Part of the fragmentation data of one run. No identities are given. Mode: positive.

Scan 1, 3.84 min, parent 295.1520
191.086 | 16%; 199.075 | 20%; 205.065 | 16%;
211.076 | 75%; 219.081 | 39%; 223.076 | 36%;
223.111 | 24%; 233.096 | 21%; 237.092 | 100%;
238.095 | 16%; 261.127 | 25%; 279.139 | 20%;
293.137 | 27%; 295.151 | 33%

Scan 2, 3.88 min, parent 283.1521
98.975 | 11%; 110.975 | 18%; 119.085 | 8%;
123.042 | 14%; 125.060 | 9%; 137.061 | 10%;
153.056 | 15%; 181.049 | 100%; 182.052 | 12%;
201.007 | 21%; 219.018 | 20%; 265.143 | 20%;
281.135 | 17%; 283.151 | 32%

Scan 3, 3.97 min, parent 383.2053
119.086 | 6%; 123.081 | 5%; 151.074 | 4%;
167.069 | 6%; 181.049 | 9%; 249.146 | 5%;
251.126 | 8%; 335.183 | 6%; 363.177 | 7%;
365.195 | 22%; 366.196 | 5%; 381.189 | 57%;
381.225 | 45%; 383.205 | 100%

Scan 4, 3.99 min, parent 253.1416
93.070 | 14%; 105.070 | 27%; 119.086 | 13%;
121.087 | 12%; 123.081 | 11%; 129.068 | 11%;
131.085 | 14%; 145.102 | 15%; 147.082 | 12%;
166.122 | 13%; 207.099 | 12%; 235.134 | 12%;
251.127 | 13%; 253.141 | 100%

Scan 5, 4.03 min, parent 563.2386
209.048 | 3%; 227.059 | 15%; 245.070 | 29%;
263.081 | 21%; 267.157 | 13%; 283.086 | 3%;
285.132 | 12%; 301.097 | 100%; 302.100 | 14%;
305.136 | 14%; 319.107 | 92%; 320.111 | 15%;
321.124 | 4%; 563.236 | 10%

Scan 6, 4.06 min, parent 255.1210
91.054 | 20%; 105.070 | 16%; 107.084 | 14%;
110.975 | 15%; 121.066 | 15%; 123.081 | 17%;
158.996 | 13%; 161.098 | 15%; 191.106 | 13%;
201.009 | 16%; 207.098 | 27%; 235.132 | 21%;
253.141 | 100%; 255.124 | 25%

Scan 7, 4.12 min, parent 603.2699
181.050 | 3%; 227.060 | 27%; 228.063 | 3%;
245.070 | 40%; 246.074 | 4%; 263.081 | 40%;
264.084 | 4%; 415.165 | 100%; 416.168 | 21%;
417.169 | 4%; 433.175 | 4%

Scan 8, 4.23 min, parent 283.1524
105.069 | 5%; 107.050 | 27%; 109.064 | 5%;
119.086 | 7%; 123.080 | 6%; 133.064 | 16%;
133.102 | 6%; 137.096 | 5%; 145.065 | 5%;
145.103 | 6%; 147.081 | 13%; 161.097 | 6%;
281.173 | 8%; 283.152 | 100%

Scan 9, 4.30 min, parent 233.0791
105.034 | 19%; 105.071 | 8%; 107.088 | 13%;
121.102 | 10%; 130.077 | 7%; 145.104 | 10%;
149.060 | 9%; 160.995 | 14%; 161.994 | 8%;
176.080 | 8%; 179.005 | 14%; 198.019 | 16%;
215.021 | 16%; 233.080 | 100%

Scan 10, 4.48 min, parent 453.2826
149.058 | 1%; 165.090 | 1%; 233.114 | 1%;
251.126 | 2%; 433.221 | 2%; 433.255 | 3%;
435.236 | 3%; 435.272 | 4%; 436.274 | 2%;
450.223 | 3%; 450.251 | 3%; 451.233 | 48%;
451.265 | 42%; 453.283 | 100%

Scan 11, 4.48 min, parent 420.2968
109.102 | 21%; 125.096 | 18%; 133.065 | 18%;
142.123 | 20%; 155.106 | 39%; 160.135 | 20%;
161.062 | 33%; 167.070 | 23%; 173.117 | 18%;
196.134 | 44%; 229.144 | 100%; 294.138 | 24%;
405.190 | 38%; 420.297 | 27%

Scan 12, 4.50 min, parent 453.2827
121.066 | 1%; 251.126 | 2%; 335.145 | 1%;
393.190 | 1%; 433.225 | 3%; 433.251 | 3%;
435.198 | 1%; 435.241 | 3%; 435.270 | 3%;
436.239 | 2%; 450.255 | 3%; 451.234 | 48%;
451.266 | 52%; 453.283 | 100%

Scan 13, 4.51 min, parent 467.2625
251.126 | 5%; 267.158 | 3%; 333.080 | 3%;
345.183 | 10%; 351.180 | 7%; 447.234 | 6%;
449.212 | 4%; 449.251 | 11%; 450.254 | 4%;
451.266 | 4%; 464.236 | 4%; 464.265 | 4%;
465.247 | 60%; 467.262 | 100%

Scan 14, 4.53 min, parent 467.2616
165.090 | 3%; 251.125 | 4%; 265.142 | 3%;
345.179 | 3%; 351.180 | 12%; 409.222 | 7%;
447.242 | 4%; 449.254 | 11%; 450.257 | 4%;
451.262 | 3%; 464.230 | 5%; 464.264 | 4%;
465.248 | 65%; 467.263 | 100%

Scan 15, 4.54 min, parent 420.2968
105.070 | 63%; 109.102 | 58%; 121.101 | 66%;
125.097 | 55%; 149.096 | 61%; 155.105 | 86%;
161.059 | 52%; 163.075 | 79%; 167.071 | 80%;
229.144 | 100%; 403.210 | 98%; 405.192 | 80%;
405.224 | 55%; 418.231 | 69%

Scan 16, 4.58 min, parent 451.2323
237.110 | 43%; 238.113 | 5%; 249.147 | 8%;
251.126 | 5%; 259.089 | 4%; 335.151 | 9%;
433.223 | 5%; 433.257 | 11%; 434.260 | 5%;
435.238 | 5%; 435.271 | 6%; 449.220 | 40%;
449.252 | 46%; 451.233 | 100%

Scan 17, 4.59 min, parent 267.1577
91.054 | 12%; 105.070 | 18%; 107.086 | 10%;
109.102 | 12%; 119.086 | 12%; 121.066 | 17%;
123.080 | 16%; 125.060 | 9%; 131.088 | 10%;
137.057 | 9%; 167.074 | 10%; 249.147 | 22%;
265.144 | 19%; 267.156 | 100%

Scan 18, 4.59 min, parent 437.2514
123.080 | 3%; 167.068 | 3%; 181.050 | 4%;
237.110 | 4%; 249.147 | 10%; 251.127 | 3%;
417.193 | 3%; 417.230 | 7%; 417.255 | 6%;
419.209 | 3%; 419.239 | 3%; 421.224 | 3%;
435.236 | 97%; 437.252 | 100%

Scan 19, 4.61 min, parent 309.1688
107.049 | 3%; 123.081 | 3%; 133.101 | 4%;
137.097 | 3%; 145.103 | 3%; 149.096 | 3%;
151.111 | 4%; 163.114 | 3%; 265.179 | 10%;
292.228 | 12%; 307.153 | 7%; 307.187 | 4%;
307.210 | 4%; 309.169 | 100%

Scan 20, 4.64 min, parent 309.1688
107.049 | 43%; 119.086 | 11%; 131.049 | 73%;
133.065 | 18%; 138.128 | 13%; 147.082 | 14%;
159.081 | 18%; 173.096 | 24%; 187.112 | 13%;
264.231 | 10%; 292.229 | 66%; 293.232 | 16%;
307.154 | 10%; 309.169 | 100%

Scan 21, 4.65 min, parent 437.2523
107.050 | 5%; 125.096 | 3%; 131.050 | 3%;
132.052 | 2%; 137.061 | 3%; 147.082 | 2%;
227.131 | 2%; 245.139 | 3%; 417.228 | 7%;
417.263 | 6%; 419.239 | 4%; 434.226 | 2%;
435.237 | 69%; 437.252 | 100%

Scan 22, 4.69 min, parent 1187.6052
343.167 | 2%; 344.175 | 4%; 468.251 | 6%;
469.259 | 6%; 470.266 | 2%; 591.321 | 5%;
592.323 | 3%; 593.336 | 100%; 594.339 | 42%;
595.349 | 40%; 596.354 | 12%

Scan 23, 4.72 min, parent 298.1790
83.086 | 26%; 105.071 | 29%; 107.050 | 100%;
108.053 | 13%; 126.092 | 24%; 133.065 | 98%;
166.086 | 37%; 178.086 | 17%; 180.102 | 18%;
211.077 | 16%; 212.130 | 15%; 225.140 | 14%;
272.154 | 20%; 285.161 | 43%

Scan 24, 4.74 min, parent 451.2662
128.071 | 11%; 227.127 | 3%; 245.140 | 3%;
295.154 | 4%; 335.150 | 4%; 430.333 | 60%;
431.336 | 29%; 432.341 | 5%; 433.223 | 4%;
433.257 | 7%; 435.274 | 9%; 449.219 | 18%;
449.250 | 32%; 451.267 | 100%

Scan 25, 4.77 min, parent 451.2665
251.127 | 3%; 309.134 | 2%; 335.149 | 4%;
335.183 | 4%; 393.227 | 3%; 430.333 | 9%;
431.337 | 4%; 433.257 | 8%; 434.261 | 3%;
435.273 | 6%; 436.280 | 2%; 449.221 | 22%;
449.251 | 43%; 451.267 | 100%

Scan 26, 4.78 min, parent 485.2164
107.048 | 3%; 123.080 | 4%; 125.061 | 2%;
125.095 | 3%; 131.086 | 3%; 151.077 | 3%;
163.111 | 3%; 165.091 | 3%; 267.122 | 6%;
367.178 | 3%; 465.246 | 3%; 482.274 | 7%;
483.257 | 26%; 485.217 | 100%

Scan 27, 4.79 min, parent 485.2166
121.099 | 9%; 125.097 | 7%; 151.074 | 8%;
153.093 | 11%; 163.112 | 13%; 217.081 | 8%;
220.134 | 9%; 267.120 | 9%; 425.249 | 9%;
465.250 | 14%; 482.277 | 20%; 483.259 | 70%;
483.288 | 58%; 485.217 | 100%

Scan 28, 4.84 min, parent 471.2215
125.096 | 6%; 149.096 | 7%; 165.092 | 5%;
211.094 | 5%; 225.075 | 20%; 227.088 | 4%;
245.138 | 7%; 345.145 | 15%; 409.221 | 8%;
450.257 | 5%; 468.267 | 16%; 469.207 | 100%;
469.280 | 37%; 471.221 | 92%

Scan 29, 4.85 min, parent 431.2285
93.071 | 39%; 97.103 | 50%; 107.086 | 55%;
121.065 | 33%; 123.081 | 71%; 125.096 | 67%;
139.075 | 100%; 151.074 | 50%; 165.090 | 35%;
167.071 | 54%; 171.101 | 37%; 207.098 | 32%;
227.127 | 39%; 429.241 | 37%

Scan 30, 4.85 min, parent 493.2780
125.097 | 3%; 137.097 | 3%; 153.091 | 2%;
165.092 | 2%; 251.130 | 2%; 416.353 | 3%;
431.245 | 2%; 433.223 | 2%; 473.254 | 6%;
475.268 | 8%; 476.268 | 2%; 490.251 | 4%;
491.263 | 59%; 493.278 | 100%

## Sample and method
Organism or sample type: Homo sapiens
Instrument: maXis
Study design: Untargeted metabolomics of human fecal and plasma samples, a subset of two larger datasets, matched between the two sample types.
Preparation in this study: C18 reversed-phase UPLC coupled to a Bruker Daltonics maXis Impact QTOF mass spectrometer for untargeted metabolomics.
Method: C18 RP-UPLC, Bruker maXis Impact
Project: ONR Fecal match - ONR Plasma match
